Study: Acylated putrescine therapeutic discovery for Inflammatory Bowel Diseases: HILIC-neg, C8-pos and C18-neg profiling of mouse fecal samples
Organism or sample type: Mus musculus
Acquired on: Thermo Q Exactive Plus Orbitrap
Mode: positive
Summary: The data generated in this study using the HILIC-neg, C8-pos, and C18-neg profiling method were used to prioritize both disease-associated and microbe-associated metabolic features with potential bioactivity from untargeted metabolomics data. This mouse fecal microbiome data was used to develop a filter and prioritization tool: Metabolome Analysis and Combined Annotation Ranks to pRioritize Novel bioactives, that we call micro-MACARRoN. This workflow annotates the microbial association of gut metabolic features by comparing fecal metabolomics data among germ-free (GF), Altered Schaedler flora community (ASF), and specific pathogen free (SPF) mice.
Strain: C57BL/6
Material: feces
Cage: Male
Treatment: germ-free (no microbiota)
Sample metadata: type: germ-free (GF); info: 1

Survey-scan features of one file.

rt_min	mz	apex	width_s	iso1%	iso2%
4.78	237.221	1.3e6	4	-	-
4.80	615.438	1.1e6	4	51	-
4.80	351.250	3.6e6	6	-	-
4.86	352.321	7.4e6	5	23	-
4.86	374.303	3.1e6	4	26	4
4.87	496.340	5.3e7	3	26	5
4.87	324.290	5.5e6	4	22	3
4.87	518.322	4.2e6	3	25	4
4.87	236.072	7.0e6	6	12	5
4.87	346.272	2.1e6	4	22	-
4.88	454.293	1.4e6	4	24	5
4.91	376.318	1.4e6	9	-	-
4.94	420.332	4.0e6	6	-	-
4.95	421.273	1.5e6	7	32	-
4.95	748.589	1.2e6	5	57	16
4.95	393.240	3.8e6	10	-	-
4.96	317.269	1.9e6	4	24	-
4.96	399.310	1.4e6	6	-	-
4.96	430.389	6.9e6	4	28	-
4.96	299.258	1.3e6	4	21	-
4.96	372.311	9.9e7	4	23	3
4.96	245.226	2.4e7	4	20	2
4.96	733.577	3.1e6	3	-	-
4.96	281.247	2.3e6	4	26	-
4.96	775.600	1.9e6	5	43	15
4.97	355.284	2.5e8	4	24	3
4.97	377.266	1.8e8	7	24	3
4.97	263.237	8.6e7	4	19	2
4.97	337.274	8.0e7	4	24	3
4.97	734.574	1.5e7	3	43	13
4.97	739.529	9.3e6	5	47	12
4.97	738.532	2.2e6	5	-	-
4.97	439.236	1.6e6	5	28	-
4.97	386.326	1.1e7	6	23	3
4.97	398.307	6.0e6	6	-	-
4.97	412.322	3.2e6	6	26	-
4.97	731.543	2.9e6	5	46	11
4.98	336.326	4.1e6	7	28	-
4.99	379.284	2.1e6	3	28	-
4.99	397.311	1.5e6	6	-	-
4.99	396.311	1.3e6	4	-	-
4.99	401.266	2.6e6	4	-	-
4.99	438.379	2.3e6	10	31	-
4.99	622.445	1.2e6	5	-	-
5.00	394.353	1.8e6	9	22	-
5.00	482.405	1.6e6	10	33	-
5.02	300.290	1.2e6	5	-	-
5.04	403.262	1.1e6	6	-	-
5.04	526.431	1.1e6	9	-	-
5.04	522.356	1.2e7	4	29	6
5.06	296.258	2.7e6	4	21	-
5.08	256.263	4.1e7	5	17	1
5.08	278.245	5.0e6	4	17	2
5.09	236.072	6.1e6	9	11	5
5.11	608.522	1.2e6	4	37	-
5.15	510.355	5.5e7	4	27	5
5.15	566.349	4.1e6	5	32	-
5.15	532.337	4.0e6	4	30	6
5.18	480.345	5.0e6	3	24	-
5.18	379.262	1.3e6	3	-	-
5.18	709.539	1.2e6	3	45	-
5.19	727.599	2.1e6	4	-	-
5.19	421.253	1.4e6	4	25	-
5.20	374.307	8.0e6	9	23	-
5.20	373.311	2.2e6	8	-	-
5.20	700.589	1.3e6	3	49	-
5.21	362.326	8.6e6	9	25	-
5.21	429.252	1.4e6	8	-	-
5.21	438.297	4.5e6	4	22	-
5.21	326.306	1.2e6	4	-	-
5.22	651.535	1.5e6	5	48	-
5.23	745.513	6.0e6	5	-	-
5.23	637.304	1.5e6	4	-	-
5.23	527.317	1.5e6	2	-	-
5.24	331.284	1.7e9	4	20	2
5.24	313.273	8.5e8	4	21	2
5.24	348.311	5.0e8	4	20	2
5.24	353.266	3.0e8	7	21	3
5.24	683.543	1.3e8	6	-	-
5.24	239.237	6.0e7	4	18	-
5.24	257.247	2.5e7	4	17	-
5.24	685.549	1.3e7	5	-	-
5.24	221.226	8.2e6	4	19	-
5.24	369.240	7.2e6	7	19	-
5.24	271.263	6.4e6	4	21	-
5.24	690.532	6.4e6	5	-	-
5.24	515.396	4.8e6	3	69	-
5.24	354.337	3.1e6	4	-	-
5.24	691.529	2.6e7	6	-	-
5.24	654.332	3.7e6	4	48	-
5.24	680.535	3.2e6	3	107	-
5.24	332.266	2.8e6	4	-	-
5.24	693.535	2.6e6	5	-	-
5.24	526.314	2.5e6	3	-	-
5.24	669.548	1.2e6	2	-	-
5.25	336.325	1.7e6	5	-	-
5.25	415.237	2.6e6	8	-	-
5.25	759.529	1.4e6	5	-	-
5.26	684.546	5.5e7	6	-	-
5.26	686.574	4.2e7	6	42	11
5.26	692.532	1.2e7	5	-	-
5.26	685.577	1.0e7	6	-	-
5.26	713.510	6.0e6	5	44	14
5.26	746.517	3.0e6	4	-	-
5.26	712.514	1.8e6	3	-	-
5.26	1043.789	1.4e6	3	-	-
5.26	640.442	1.4e6	4	-	-
5.26	357.279	1.2e6	11	-	-
5.27	331.246	1.2e6	1	-	-
5.27	429.372	1.3e6	4	-	-
5.28	388.323	4.0e6	10	24	-
5.29	282.279	1.2e6	6	-	-
5.32	712.589	9.0e6	4	49	13
5.32	710.562	7.8e6	3	24	-
5.32	717.544	5.2e6	6	44	11
5.32	711.593	2.1e6	4	-	-
5.32	716.549	1.6e6	6	-	-
5.32	584.473	1.3e6	3	37	-
5.33	283.263	2.3e6	5	22	-
5.33	357.300	1.7e8	5	23	3
5.33	339.289	5.7e7	5	23	3
5.33	374.326	3.0e7	5	22	3
5.33	265.252	2.4e7	5	20	2
5.33	709.559	1.6e7	4	-	-
5.33	247.242	4.3e6	4	18	-
5.33	738.605	4.2e6	3	48	13
5.33	743.560	3.3e6	5	-	-
5.33	452.394	1.2e6	6	-	-
5.34	379.282	7.7e7	5	24	3
5.34	735.575	5.6e6	3	47	11
5.34	388.342	5.1e6	4	23	-
5.34	540.447	1.2e6	5	-	-
5.34	496.420	1.1e6	5	-	-
5.35	346.274	4.6e6	4	22	-
5.35	414.338	1.9e6	5	27	-
5.35	395.256	1.6e6	6	36	-
5.36	400.322	3.5e6	5	22	-
5.37	464.313	2.1e6	4	30	-
5.37	744.563	1.7e6	4	26	9
5.37	379.262	1.6e6	6	21	-
5.38	322.274	5.7e6	3	21	2
5.38	405.278	2.1e6	4	22	-
5.38	298.274	6.9e6	4	19	2
5.38	319.194	2.3e6	5	-	-
5.38	327.229	1.9e6	3	23	-
5.39	599.434	3.0e6	4	38	-
5.40	621.416	2.2e6	4	-	-
5.41	325.211	4.8e6	5	20	-
5.41	303.229	2.5e6	4	18	-
5.41	605.452	1.5e6	4	42	10
5.41	336.326	1.4e6	6	25	-
5.41	256.263	3.0e6	35	-	-
5.42	363.253	9.4e6	6	25	-
5.44	524.371	4.2e7	4	29	5
5.44	546.353	5.3e6	4	30	6
5.45	482.324	7.2e6	4	27	5
5.53	408.309	6.1e6	4	24	4
5.53	417.369	1.6e6	5	25	3
5.54	367.282	1.4e7	5	21	3
5.54	345.300	5.4e6	5	22	-
5.54	362.326	2.5e6	5	23	3
5.54	327.289	2.0e6	5	-	-
5.57	236.072	8.1e6	23	-	-
5.59	550.387	1.3e6	4	30	-
5.60	301.211	2.3e6	4	19	-
5.61	551.435	2.4e6	3	36	6
5.61	363.182	1.4e6	5	19	-
5.61	295.194	1.3e6	5	17	-
5.62	642.515	1.2e6	5	40	9
5.63	598.489	1.3e6	4	38	8
5.64	554.463	1.5e6	4	33	7
5.66	228.196	8.6e6	6	14	1
5.66	244.191	2.6e6	5	15	-
5.66	242.211	2.2e6	6	15	-
5.66	510.437	1.4e6	4	-	-
5.66	444.380	1.3e6	6	22	-
5.66	377.268	1.1e6	7	-	-
5.66	337.271	2.0e6	3	20	-
5.66	408.309	5.0e6	4	27	-
5.66	339.287	2.5e6	4	22	-
5.66	417.369	2.0e6	4	27	4
5.68	497.377	1.5e6	5	33	4
5.70	284.295	5.8e7	5	19	2
5.70	306.277	9.2e6	5	19	2
5.70	315.337	1.9e6	5	21	3
5.70	567.583	1.7e6	3	40	9
5.70	519.359	1.7e6	4	31	-
5.70	589.565	1.6e6	3	45	9
5.70	338.342	1.6e6	12	-	-
5.70	384.347	1.4e6	6	23	-
5.70	406.329	1.3e6	4	26	-
5.74	664.585	1.2e6	3	44	11
5.74	594.380	2.6e6	3	35	6
5.79	327.227	4.1e6	3	-	-
5.79	603.466	2.4e6	3	41	10
5.79	625.448	2.0e6	3	38	7
5.79	321.210	1.7e6	4	21	-
5.80	407.293	2.8e6	3	21	-
5.81	466.329	3.6e6	4	27	-
5.83	402.338	9.2e6	9	-	-
5.83	783.663	2.0e6	4	-	-
5.83	415.357	1.2e6	10	-	-
5.83	748.595	6.4e6	7	-	-
5.83	746.595	3.0e6	8	-	-
5.83	401.342	2.4e6	9	-	-
5.83	468.345	1.4e6	2	17	-
5.85	743.640	1.7e7	6	-	-
5.85	747.591	1.3e7	7	-	-
5.85	769.573	4.2e6	4	36	-
5.86	381.297	2.1e8	8	23	-
5.86	739.606	8.5e7	6	48	12
5.86	310.310	7.3e6	6	26	-
5.86	299.294	3.7e6	5	27	-
5.86	250.261	1.5e6	3	-	-
5.86	802.579	1.5e6	5	39	-
5.86	736.597	1.2e6	3	72	-
5.86	557.443	1.9e6	2	69	-
5.86	385.311	1.1e6	8	-	-
5.86	749.597	1.6e6	6	25	-
5.87	397.271	5.6e6	10	25	8
5.87	359.315	1.1e9	5	23	3
5.87	376.342	5.5e8	5	23	3
5.87	341.305	3.8e8	5	23	3
5.87	267.268	3.6e7	5	19	-
5.87	742.637	3.6e7	6	-	-
5.87	285.279	1.1e7	5	20	-
5.87	741.640	8.5e6	5	-	-
5.87	383.303	6.8e6	8	12	-
5.87	249.258	6.5e6	5	-	-
5.87	744.642	4.3e6	6	23	-
5.87	737.099	1.4e6	3	-	-
5.88	801.576	3.1e6	5	-	-
5.91	390.357	1.2e7	9	25	-
5.91	416.354	4.2e6	10	31	-
5.91	403.342	2.2e6	9	-	-
5.91	756.652	1.4e6	5	50	-
5.91	765.601	1.3e6	4	40	-
5.91	443.268	2.2e6	8	-	-
5.91	449.285	1.3e6	6	34	-
5.96	460.415	2.2e6	4	37	7
5.97	594.380	2.3e6	7	37	-
6.04	391.284	1.7e7	4	27	4
6.04	413.267	5.8e6	4	27	5
6.04	422.327	1.6e6	4	27	-
6.07	336.326	3.2e6	5	25	2
6.07	358.308	1.4e6	5	-	-
6.13	369.352	4.4e6	5	30	4
6.14	371.316	2.4e6	5	24	3
6.27	353.266	2.7e6	29	21	-
6.31	427.357	1.6e6	4	31	3
6.33	365.303	1.6e6	4	24	-
6.35	367.319	7.5e6	4	23	3
6.35	345.337	2.3e6	4	22	3
6.35	362.363	1.2e6	4	23	3
6.37	312.326	3.9e6	4	22	3
6.44	597.413	5.0e6	4	38	8
6.44	592.458	1.7e6	5	38	8
6.45	451.355	1.5e6	4	31	-
6.47	429.373	3.7e6	4	33	5
6.48	573.406	1.3e6	6	42	-
6.49	360.324	3.8e7	5	24	3
6.49	675.676	1.6e7	3	49	12
6.49	369.384	1.4e7	5	25	3
6.49	701.619	9.5e6	4	49	-
6.49	697.658	7.6e6	4	50	13
6.49	376.298	2.2e6	5	-	-
6.49	551.424	2.1e6	6	37	6
6.49	723.601	1.2e6	4	46	12
6.50	338.342	2.1e8	5	24	3
6.50	321.315	2.0e6	5	23	4
6.51	703.626	1.2e6	4	-	-
6.52	746.663	2.6e6	3	52	12
6.52	681.650	2.1e6	3	45	11
6.54	622.444	5.7e7	4	36	8
6.54	409.329	1.5e7	4	25	3
6.54	387.347	7.5e6	4	27	5
6.54	404.373	6.5e6	4	26	4
6.54	644.426	2.8e6	4	35	7
6.54	369.336	2.0e6	4	26	-
6.54	488.446	4.1e6	4	35	7
6.57	580.457	3.9e6	5	38	9
6.57	383.367	2.8e6	5	34	-
6.59	585.413	8.8e6	5	38	8
6.62	419.316	6.7e6	11	29	-
6.62	592.458	1.3e6	5	38	-
6.63	597.413	3.3e6	5	38	-
6.66	441.298	3.1e6	10	28	5
6.68	512.504	3.2e6	4	39	7
6.77	587.429	1.5e6	3	38	9
6.81	812.511	1.4e6	6	52	15
6.82	599.428	2.3e7	6	39	8
6.82	594.473	1.3e7	5	40	8
6.82	397.383	9.4e6	5	31	5
6.82	615.402	1.3e6	6	-	-
6.82	568.428	1.7e6	9	59	19
6.91	551.425	1.5e6	4	42	9
7.01	601.444	6.1e6	4	36	8
7.01	596.489	1.7e6	4	42	9
7.03	373.368	1.4e6	4	27	5
7.03	439.394	1.3e6	5	-	-
7.03	390.394	1.1e6	4	24	-
7.04	395.350	4.7e6	4	25	3
7.05	479.386	1.3e6	5	-	-
7.05	340.358	7.1e6	4	25	3
7.05	362.339	1.5e6	5	23	4
7.10	516.478	1.2e6	4	40	7
7.14	421.365	1.2e6	4	29	5
7.14	388.355	1.3e6	4	26	-
7.15	366.373	3.9e6	4	27	3
7.19	540.535	2.7e6	6	36	7
7.19	385.347	1.6e6	4	31	-
7.20	437.360	2.6e6	4	28	4
7.27	429.373	2.4e6	4	31	5
7.27	469.365	1.6e6	4	-	-
7.33	411.362	5.6e6	4	33	5
7.33	433.344	1.5e6	4	32	6
7.45	399.362	1.3e7	4	30	5
7.46	421.344	2.7e6	4	30	5
7.48	531.408	2.4e6	4	33	5
7.54	411.362	1.1e7	4	31	5
7.54	433.344	2.0e6	5	30	-
7.66	640.587	1.5e6	4	46	10
7.67	643.150	1.2e6	10	31	-
7.68	734.577	4.9e6	4	47	12
7.68	568.566	4.6e6	5	40	9
7.68	756.559	4.0e6	4	46	12
7.69	643.485	1.4e6	10	64	-
7.70	368.389	1.4e6	4	14	-
7.70	416.365	1.3e6	4	-	-
7.73	413.378	3.9e7	4	32	5
7.73	435.360	6.9e6	5	32	5
7.73	444.420	1.2e6	5	35	6
7.81	662.499	1.3e6	10	33	-
7.83	662.832	1.4e6	9	63	-
7.83	465.392	2.4e6	4	30	4
7.89	716.523	2.0e6	5	-	-
7.91	576.499	2.9e6	11	43	9
7.91	445.368	1.2e6	5	-	-
7.92	397.383	8.1e6	3	32	5
7.92	430.380	6.9e6	4	-	-
7.92	429.373	4.3e6	4	-	-
7.92	431.387	3.5e6	4	27	-
7.93	716.567	4.0e6	3	48	-
7.93	580.530	1.8e6	3	38	9
7.93	738.549	2.3e6	4	49	-
7.95	682.180	1.7e6	9	-	-
7.96	681.845	1.5e6	9	36	-
8.01	730.541	1.3e6	6	43	7
8.02	685.624	3.9e6	4	46	12
8.10	668.619	3.1e6	4	44	11
8.12	701.192	1.3e6	9	125	-
8.12	718.583	1.3e6	4	50	12
8.12	740.565	1.2e6	4	42	12
8.13	592.494	1.7e6	3	40	-
8.13	596.598	1.0e7	4	42	10
8.19	706.538	1.8e6	4	43	10
8.19	756.554	1.7e6	6	49	-
8.24	703.575	9.5e6	4	44	10
8.27	550.629	4.3e6	4	43	10
8.33	782.570	1.2e7	4	50	14
8.35	739.887	1.1e6	8	112	-
8.35	732.554	3.0e6	5	46	12
8.37	502.316	1.3e6	1	27	-
8.37	740.546	1.4e7	3	49	13
8.37	560.502	4.8e6	3	38	6
8.37	538.520	3.2e6	4	39	7
8.37	520.509	1.2e6	3	40	7
8.42	705.591	2.1e6	4	44	11
8.44	511.355	2.1e6	3	39	7
8.45	490.426	1.2e8	3	35	6
8.45	962.817	1.4e6	3	66	25
8.45	473.399	3.2e7	3	34	7
8.45	504.441	1.7e7	4	35	7
8.45	495.381	8.0e6	3	33	6
8.45	531.452	4.5e6	3	33	-
8.47	806.569	2.1e6	4	51	-
8.50	696.650	1.9e6	4	48	12
8.51	758.570	6.2e7	4	49	13
8.51	780.551	5.7e6	3	48	-
8.52	562.517	1.4e6	3	38	-
8.53	540.535	1.4e6	3	34	7
8.53	782.570	1.8e7	3	50	13
8.53	804.551	1.7e6	3	53	-
8.56	637.480	6.4e6	4	43	10
8.56	624.629	6.0e6	4	45	11
8.56	632.525	4.0e6	4	43	11
8.56	587.465	1.4e6	4	37	9
8.65	785.589	9.5e6	5	-	-
8.65	806.567	1.7e6	5	50	-
8.66	784.586	2.0e7	5	-	-
8.68	786.592	2.7e6	5	-	-
8.68	808.585	2.3e6	5	48	-
8.68	734.570	1.2e7	4	44	11
8.73	608.525	2.3e6	6	41	-
8.74	613.481	4.2e6	6	42	9
8.75	772.585	1.2e6	4	49	13
8.81	742.575	2.0e6	4	45	-
8.82	782.566	3.0e6	3	45	-
8.82	760.585	2.9e7	4	46	13
8.82	766.574	3.1e6	4	51	-
